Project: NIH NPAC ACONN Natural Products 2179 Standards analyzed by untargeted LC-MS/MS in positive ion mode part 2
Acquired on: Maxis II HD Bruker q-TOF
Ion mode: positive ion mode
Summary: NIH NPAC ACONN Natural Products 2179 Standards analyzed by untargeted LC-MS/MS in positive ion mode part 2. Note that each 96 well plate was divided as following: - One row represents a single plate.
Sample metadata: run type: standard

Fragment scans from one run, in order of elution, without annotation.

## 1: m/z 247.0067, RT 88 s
(90.9034 15); (99.0029 7); (125.0021 32); (125.9701 12); (126.9979 5); (140.9981 23); (143.0136 51); (143.9837 45); (144.9367 5); (153.8952 26); (159.0067 100); (161.9950 6); (168.9179 15); (168.9897 54); (171.9039 43); (186.9286 55); (187.0032 93); (204.9304 5)

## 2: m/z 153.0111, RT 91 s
(70.0092 11); (78.9957 51); (90.9794 27); (97.0067 100); (100.9932 8); (101.0116 23); (106.9297 9); (108.9923 12); (109.0127 28); (110.0195 24); (122.9678 26); (123.0077 43); (123.9764 11); (127.0008 12); (132.0136 21); (140.9810 36); (141.0157 69); (141.9917 12)

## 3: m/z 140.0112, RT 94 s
(76.9649 19); (78.9946 56); (88.9808 16); (90.9908 18); (97.0066 98); (99.0023 100); (106.9922 15); (109.9784 17); (110.9852 13); (122.9826 32); (124.9619 52); (125.0029 20); (125.9388 14)

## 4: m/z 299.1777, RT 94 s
(105.0444 5); (107.0492 100); (108.0510 7); (161.0064 5); (178.9773 5); (179.0070 6); (236.9815 10); (238.9756 10); (299.1741 55)

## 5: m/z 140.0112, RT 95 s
(76.9589 8); (78.9923 48); (80.9939 29); (88.9930 16); (97.0084 100); (99.0009 70); (106.9542 11); (106.9914 8); (108.9721 10); (115.0215 7); (116.9667 7); (123.9777 6); (124.9625 36); (124.9817 18); (125.9565 10); (126.9817 6); (127.9882 7); (137.9741 5)

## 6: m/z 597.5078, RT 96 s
(154.9850 23); (170.9597 10); (172.9982 8); (250.9159 9); (321.9307 15); (395.4879 8); (451.4855 7); (507.4918 13); (507.9999 7); (519.4894 29); (519.7527 10); (528.4958 100); (528.9937 15); (529.2440 8); (529.5004 12); (537.5112 19); (565.9617 9); (566.0015 8)

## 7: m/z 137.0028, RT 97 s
(74.0131 4); (77.9874 41); (86.0019 23); (86.9916 79); (87.0950 5); (95.0085 100); (95.0732 4); (95.9987 92); (96.0637 5); (97.0011 5); (99.0005 10); (104.0163 48); (107.8632 9); (109.9878 5); (116.0054 13); (125.0098 10)

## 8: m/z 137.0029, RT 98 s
(76.9995 6); (77.9884 22); (84.0012 5); (86.0038 25); (86.9932 48); (87.9976 5); (95.0085 100); (95.9980 62); (97.0078 6); (101.9960 4); (104.0135 53); (116.0048 12); (125.0097 6)

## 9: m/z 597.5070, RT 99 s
(150.9685 6); (154.9805 8); (166.9722 7); (172.9923 8); (221.0262 5); (425.9723 7); (489.4905 6); (507.4961 12); (519.4944 20); (519.9947 9); (528.4966 100); (528.9839 9); (529.4952 7); (537.5078 11); (538.0021 8); (543.9608 6); (545.9429 6); (545.9919 9)

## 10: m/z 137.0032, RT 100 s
(77.9888 15); (78.0161 4); (80.0131 8); (86.0032 31); (86.9939 19); (88.9919 7); (95.0089 100); (95.9985 37); (97.0073 8); (102.9518 6); (103.9831 5); (104.0140 39); (108.0117 6); (109.9984 6); (116.0023 10); (125.0127 5)

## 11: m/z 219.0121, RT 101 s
(108.9573 5); (119.0396 5); (125.9735 8); (140.0130 5); (140.9959 21); (143.9836 23); (158.9552 11); (159.0076 100); (201.0018 5); (219.0114 18)

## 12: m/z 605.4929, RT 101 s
(123.9919 7); (137.9244 12); (150.9512 6); (152.9461 40); (154.9442 6); (155.9348 33); (156.9623 6); (168.9633 8); (170.9570 100); (172.9512 6); (173.9453 10); (188.9673 21); (256.9566 6); (321.9376 7); (545.4888 77); (545.9848 13); (566.4865 6); (575.4865 16)

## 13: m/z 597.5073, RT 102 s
(154.9841 9); (170.9577 13); (172.9962 6); (229.9192 6); (256.9652 6); (402.0613 5); (442.4841 7); (451.4905 8); (453.9461 7); (519.4897 19); (520.0022 19); (528.4963 100); (528.7245 9); (529.0056 14); (537.4954 11); (545.4922 9); (545.9548 8); (565.9592 11)

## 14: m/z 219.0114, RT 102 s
(79.0251 6); (97.0062 8); (98.9999 13); (117.9917 4); (122.9871 7); (125.9741 6); (130.0212 4); (140.9967 4); (141.9838 7); (143.9843 30); (150.9554 6); (152.9148 4); (158.9557 5); (159.0075 100); (201.0007 7); (219.0099 8)

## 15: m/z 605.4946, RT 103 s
(137.9221 9); (150.9516 6); (152.9479 62); (155.9329 15); (170.9574 100); (172.9567 7); (173.9444 7); (175.9886 8); (188.9689 20); (247.9311 18); (319.9378 6); (489.4855 7); (545.4886 99); (545.9250 5); (545.9866 18); (565.9646 9); (566.4896 7); (575.4815 5)

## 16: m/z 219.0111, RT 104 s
(78.9983 6); (97.0073 4); (99.0035 11); (110.9890 6); (134.9571 6); (140.9949 28); (143.9833 35); (158.9594 5); (159.0078 100); (219.0115 4)

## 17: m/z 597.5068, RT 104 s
(95.0104 14); (136.9807 8); (154.9875 10); (155.9842 7); (170.9576 9); (245.9341 6); (342.9095 7); (404.4886 7); (451.4963 8); (453.9408 6); (498.4916 10); (519.4901 23); (528.4991 100); (528.9966 34); (538.4948 7); (545.9614 14); (565.9636 17); (575.5002 6)

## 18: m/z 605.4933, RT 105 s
(123.9912 6); (137.9258 6); (152.9467 34); (153.9453 7); (154.9414 5); (155.9348 10); (168.9604 6); (170.9574 100); (172.9532 10); (173.9472 7); (188.9687 18); (247.9389 6); (321.9303 8); (536.4759 6); (545.4884 71); (545.9916 20); (565.9668 8); (575.4858 18)

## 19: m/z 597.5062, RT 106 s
(152.9473 10); (158.9684 5); (170.9585 5); (172.9942 8); (178.9350 6); (395.4798 9); (453.9557 6); (472.4849 14); (498.4906 8); (519.4896 33); (520.5006 7); (528.4990 100); (528.7314 7); (529.0032 14); (529.4979 9); (537.4984 13); (545.9631 9); (565.9671 10)

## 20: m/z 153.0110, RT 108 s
(78.9950 29); (79.0227 7); (88.9926 10); (90.9780 10); (97.0070 100); (101.0126 24); (104.9951 12); (106.9755 10); (108.9878 13); (109.0118 6); (110.0195 13); (118.0193 12); (123.0073 20); (132.0144 6); (139.0012 6); (140.9811 23); (141.0162 30); (141.9863 11)

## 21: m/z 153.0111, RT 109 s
(78.9967 29); (79.0231 19); (95.0265 5); (97.0074 100); (101.0128 7); (104.9533 5); (104.9946 8); (109.0146 14); (110.0182 30); (118.0163 13); (120.9444 4); (122.9692 7); (123.0112 15); (138.9958 5); (140.9803 8); (141.0162 41); (141.9840 5); (142.9879 5)

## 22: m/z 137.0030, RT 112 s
(71.0058 5); (77.0002 6); (77.9745 14); (77.9857 19); (78.9943 8); (80.0104 5); (86.0039 19); (86.9933 89); (87.0318 6); (92.9924 6); (94.9825 5); (95.0087 100); (95.9994 93); (97.0039 29); (104.0148 56); (108.0089 8); (116.0063 39); (125.0111 6)

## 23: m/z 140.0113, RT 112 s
(78.9950 45); (79.0235 9); (86.9946 10); (95.0306 4); (97.0078 100); (99.0032 37); (99.9952 7); (104.9573 9); (109.0103 7); (110.0059 5); (110.9185 6); (111.0371 8); (124.9646 13); (125.0003 7); (127.9612 6)

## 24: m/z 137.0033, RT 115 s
(77.0022 7); (77.9883 14); (86.0031 36); (86.9928 65); (88.9879 12); (95.0079 88); (95.9988 100); (96.1334 7); (99.0061 5); (101.9992 5); (104.0138 68); (108.0098 5); (109.9894 5); (116.0045 7); (116.9937 12); (118.0009 5); (120.9806 6); (125.0108 7)

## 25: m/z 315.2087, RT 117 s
(83.0588 5); (91.0519 5); (99.0434 11); (105.0275 4); (149.0616 12); (159.0670 6); (176.0882 4); (181.0938 4); (183.0617 7); (199.1121 15); (211.1131 7); (216.1287 14); (242.1555 8); (260.1619 5); (286.1824 4); (297.2000 13); (300.1870 6); (315.2052 100)

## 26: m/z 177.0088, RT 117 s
(76.9985 13); (86.0042 21); (86.9970 11); (87.9972 9); (91.0542 7); (95.0089 100); (96.0041 28); (97.0053 15); (104.0143 49); (105.0104 10); (107.9970 6); (108.9934 6); (116.0062 36); (117.0022 24); (118.0001 6); (125.0103 16); (146.0084 9); (147.0062 10)

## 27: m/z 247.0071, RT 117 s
(90.9038 15); (99.0033 9); (108.9137 13); (125.0014 13); (125.1026 5); (127.9877 6); (140.9988 18); (143.0111 42); (143.9810 47); (153.8945 21); (157.0090 6); (159.0070 100); (168.9171 30); (168.9918 46); (171.9064 31); (186.9284 78); (187.0017 61); (189.9158 12)

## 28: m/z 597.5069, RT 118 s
(136.9710 14); (170.9577 9); (314.0437 9); (321.9306 11); (395.4792 9); (430.9326 8); (434.4453 9); (451.4951 15); (489.4958 12); (498.4941 18); (519.4979 33); (519.9960 11); (528.4946 100); (528.9966 28); (537.5009 13); (537.7300 8); (545.9424 14); (565.9503 12)

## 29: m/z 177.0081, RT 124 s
(76.9987 6); (86.0033 35); (86.9948 11); (91.0562 5); (95.0090 100); (96.0052 27); (97.0036 9); (104.0144 42); (105.0121 16); (107.0006 6); (107.9960 6); (108.9942 14); (116.0058 18); (117.0031 18); (118.0002 16); (125.0110 12); (126.0077 7); (147.0071 11)

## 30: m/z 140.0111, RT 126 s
(78.9963 41); (80.9926 20); (88.9632 12); (88.9925 41); (91.9690 8); (95.0284 10); (97.0078 100); (99.0033 80); (101.9949 12); (106.9518 11); (108.9888 20); (117.0133 16); (118.9940 7); (119.0182 13); (122.0266 9); (123.9955 8); (124.9640 16); (127.9570 9)

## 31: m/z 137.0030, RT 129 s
(77.9881 22); (86.0020 24); (86.9922 72); (87.9975 9); (95.0088 100); (95.9981 74); (97.0034 12); (104.0140 59); (108.0134 6); (116.0062 6); (125.0120 9)

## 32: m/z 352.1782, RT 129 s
(81.0709 18); (99.0790 37); (100.0761 30); (115.0540 11); (135.0444 15); (142.1234 65); (143.1274 9); (147.0403 13); (160.1343 91); (161.0602 20); (161.1352 10); (163.0397 61); (177.0167 15); (193.0499 11); (264.0884 20); (273.1160 9); (334.1677 13); (352.1775 100)

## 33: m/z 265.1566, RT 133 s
(72.0802 93); (73.0839 6); (79.0199 11); (79.0533 6); (103.0539 11); (116.9647 5); (120.0802 100); (127.9266 5); (142.9501 21); (144.9453 5); (158.9630 5); (160.9483 9); (166.0878 27); (176.9676 9); (204.9658 15); (265.1568 4)

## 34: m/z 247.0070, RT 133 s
(90.9027 21); (108.9136 11); (109.9766 5); (125.0002 18); (140.9953 13); (143.0116 34); (143.9840 24); (153.8945 27); (158.9823 6); (159.0072 100); (168.9169 25); (168.9909 28); (171.9054 27); (173.9026 6); (186.9285 50); (187.0023 71); (188.9340 6); (189.9131 5)

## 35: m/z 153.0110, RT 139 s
(78.9954 43); (79.0193 15); (88.9898 15); (90.9778 14); (97.0068 100); (101.0145 23); (104.9941 32); (106.9914 9); (109.0091 24); (110.0193 17); (115.0155 7); (118.0170 23); (118.9846 7); (123.0080 22); (132.0154 18); (140.9794 51); (141.0151 13); (141.9911 8)

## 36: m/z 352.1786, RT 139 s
(80.0502 5); (88.0738 13); (98.0980 6); (99.0790 20); (100.0740 17); (119.0461 5); (137.0601 5); (142.1222 100); (160.1337 56); (165.0542 31); (166.0585 8); (167.0359 6); (193.0497 17); (194.0558 5); (213.9459 9); (273.9534 5); (335.0213 5); (352.1746 22)

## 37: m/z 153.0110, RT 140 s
(78.9963 31); (79.0205 14); (90.9806 11); (93.9847 7); (97.0069 100); (101.0143 27); (104.9954 16); (105.9993 6); (108.9894 20); (109.0127 11); (110.0192 12); (118.0152 21); (123.0066 20); (132.0126 7); (139.0021 15); (140.9810 26); (141.0164 21); (141.9871 11)

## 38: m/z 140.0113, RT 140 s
(78.9702 9); (78.9975 60); (80.9905 10); (88.9890 7); (90.9849 7); (97.0069 87); (99.0045 100); (106.9448 12); (107.9471 8); (110.0109 8); (110.9974 13); (117.0182 8); (118.9958 12); (122.9700 15); (124.9656 32); (125.9577 14); (126.9818 8); (127.0016 10)

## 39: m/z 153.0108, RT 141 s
(78.9976 46); (79.0205 8); (90.9792 15); (97.0070 100); (100.9972 5); (101.0119 19); (104.9964 16); (108.9894 11); (109.0101 6); (110.0209 18); (115.0174 7); (118.9860 6); (122.9691 10); (123.0092 20); (124.9845 6); (140.9809 33); (141.0168 43); (141.9861 13)

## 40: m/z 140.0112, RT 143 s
(78.9974 47); (80.9897 21); (88.9904 17); (90.9888 11); (97.0071 100); (98.9788 8); (99.0011 65); (103.9820 7); (106.9531 10); (110.0091 11); (110.9874 8); (118.0153 9); (119.0112 19); (122.9871 10); (124.9647 40); (125.0004 11); (125.9706 10); (127.9464 12)

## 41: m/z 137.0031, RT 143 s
(76.9971 13); (77.9874 27); (85.9814 7); (86.0040 39); (86.9939 72); (87.9304 11); (95.0086 97); (95.9979 100); (97.0031 16); (97.9980 5); (99.0065 10); (102.9540 5); (104.0135 67); (105.0061 6); (107.0126 6); (116.0057 30); (116.9972 12); (125.0101 13)

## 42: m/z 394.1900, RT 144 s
(84.0805 13); (99.0809 40); (112.0754 18); (121.0643 15); (124.0743 15); (142.0871 21); (147.0446 23); (165.0561 31); (167.0344 52); (179.0024 22); (184.1327 100); (193.0488 23); (197.0113 16); (202.1437 59); (215.0256 52); (257.0191 33); (275.0233 23); (394.1878 49)

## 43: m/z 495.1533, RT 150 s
(259.0929 8); (276.0985 7); (277.0992 10); (278.1059 7); (304.1061 16); (305.0931 15); (306.0914 7); (346.1221 5); (349.1045 7); (365.1140 28); (366.1196 9); (435.1161 9); (450.1315 83); (451.1366 15); (478.1280 100); (479.1295 14); (480.1271 18); (495.1564 13)

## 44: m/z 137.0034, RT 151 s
(69.9872 7); (77.9860 13); (86.0036 20); (86.9921 92); (87.0994 5); (87.9990 11); (91.9447 5); (93.1086 5); (95.0086 100); (95.9989 93); (96.9993 13); (100.9910 6); (104.0144 63); (104.9280 6); (107.9904 11); (108.0085 6); (116.0054 13); (118.9460 5)

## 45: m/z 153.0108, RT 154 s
(78.9961 47); (79.0216 16); (91.9871 6); (97.0069 100); (101.0149 22); (104.9594 12); (109.0116 6); (118.0126 11); (119.0185 6); (122.9736 10); (123.0084 20); (130.9384 8); (137.0243 7); (138.9992 10); (140.9805 19); (141.0161 59); (141.9858 8); (142.9910 9)

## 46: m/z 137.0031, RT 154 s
(76.9982 5); (77.9864 10); (86.0014 25); (86.9929 46); (87.9297 5); (87.9934 5); (95.0083 100); (95.9991 69); (97.0036 11); (99.0068 6); (100.9801 4); (104.0136 33); (116.0057 8); (118.9491 4)

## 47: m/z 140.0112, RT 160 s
(80.9861 15); (97.0067 82); (98.0328 16); (98.9756 12); (99.0026 100); (102.9936 13); (106.9597 14); (108.9694 19); (108.9972 16); (110.0096 28); (110.9837 9); (111.0041 9); (117.0148 22); (120.9813 10); (123.0167 12); (124.9649 94); (124.9923 18); (132.9981 18)

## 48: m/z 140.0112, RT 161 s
(76.9616 10); (78.9953 19); (80.9911 40); (88.9905 23); (94.9686 10); (97.0064 100); (97.9949 17); (99.0039 93); (110.0096 30); (117.0117 36); (118.9942 24); (122.9324 13); (122.9671 13); (122.9865 18); (123.9950 15); (124.9646 17); (126.9827 9)

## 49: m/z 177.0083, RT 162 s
(76.9991 7); (78.9935 5); (86.0033 26); (86.9971 19); (95.0086 100); (96.0072 33); (97.0012 10); (104.0140 57); (105.0131 7); (106.9997 5); (108.9945 8); (116.0055 21); (117.0033 13); (117.9991 10); (125.0103 10); (126.0090 9); (146.0091 5); (147.0057 12)

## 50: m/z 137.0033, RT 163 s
(72.9909 5); (77.9860 35); (78.0126 6); (86.0029 22); (86.9934 100); (87.9965 19); (95.0084 89); (95.9983 86); (98.9964 5); (104.0142 60); (105.0081 8); (107.9909 6); (108.0116 10); (109.9864 7); (116.0059 19); (116.0470 5); (120.9631 12); (125.0138 7)

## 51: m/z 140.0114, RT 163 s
(77.0117 9); (78.9991 11); (88.0050 11); (88.9904 7); (90.9897 8); (93.9499 7); (97.0066 87); (99.0033 100); (104.9594 10); (108.9737 17); (110.0069 11); (115.0199 11); (116.9979 7); (119.0158 13); (120.9902 15); (124.9659 46); (124.9883 13); (125.0062 14)

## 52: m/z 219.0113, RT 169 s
(79.0544 7); (96.9986 7); (105.0740 5); (107.0506 6); (115.0554 10); (122.9859 8); (125.9702 7); (134.9531 6); (140.9954 15); (143.9829 42); (145.9778 5); (152.9649 6); (158.9551 21); (159.0071 100); (175.0779 17); (177.0909 32); (191.0383 5); (219.0114 17)

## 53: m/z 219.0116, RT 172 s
(135.0524 6); (140.9981 9); (143.9332 7); (143.9847 56); (145.9764 8); (152.9644 6); (158.9553 14); (159.0078 100); (175.0758 4)

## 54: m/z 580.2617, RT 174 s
(93.0678 5); (98.0584 6); (107.0874 5); (109.1004 4); (121.1015 8); (135.1158 18); (144.0648 8); (147.1169 15); (169.0130 37); (175.1486 27); (189.1635 4); (190.1724 41); (191.1776 15); (303.1203 5); (359.1869 100); (360.1898 16)

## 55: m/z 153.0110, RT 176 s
(74.9292 9); (78.9968 62); (97.0068 100); (99.0100 12); (100.0060 8); (101.0148 9); (104.9935 16); (106.9723 7); (108.9904 8); (109.0083 7); (118.0181 26); (123.0102 22); (127.0017 7); (131.0135 7); (132.0183 9); (140.9803 32); (141.0140 36); (141.9914 7)

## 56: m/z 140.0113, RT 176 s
(76.9569 17); (78.9980 25); (79.0182 11); (88.9910 12); (97.0067 100); (97.9881 19); (99.0025 84); (101.0078 21); (101.9929 9); (103.9774 19); (106.9588 13); (107.0007 10); (110.0094 23); (111.9948 9); (119.0130 11); (120.9901 16); (124.9651 21); (124.9998 9)

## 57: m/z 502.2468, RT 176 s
(95.0862 23); (98.0591 27); (107.0845 33); (123.1196 12); (133.1009 12); (135.1166 41); (141.0159 14); (144.0650 14); (147.1169 28); (169.0139 100); (175.1479 66); (189.1638 14); (190.1719 57); (191.1788 42); (249.0748 20); (289.1097 11); (359.1847 98); (360.1956 13)

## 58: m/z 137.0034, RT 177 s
(77.9868 38); (78.9907 8); (86.0034 36); (86.9928 100); (87.9962 5); (95.0084 95); (95.9982 78); (97.0022 18); (104.0132 59); (108.0108 10); (120.9635 4)

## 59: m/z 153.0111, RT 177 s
(78.9957 92); (88.9869 24); (90.9460 14); (90.9830 22); (97.0078 76); (110.0189 67); (118.0170 38); (118.9905 29); (120.9113 15); (122.9726 54); (123.0094 100); (126.9990 21); (132.0168 26); (137.9279 20); (140.9811 75); (141.0173 40); (141.9885 25); (143.9696 24)

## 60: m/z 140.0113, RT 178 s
(80.9919 31); (90.9650 12); (97.0077 100); (97.0300 7); (99.0030 63); (106.9495 11); (106.9905 9); (107.9631 8); (109.0093 9); (110.0070 25); (110.9823 7); (117.0152 10); (118.9827 6); (119.0133 15); (122.9625 8); (124.9650 71); (124.9966 10); (125.9782 6)
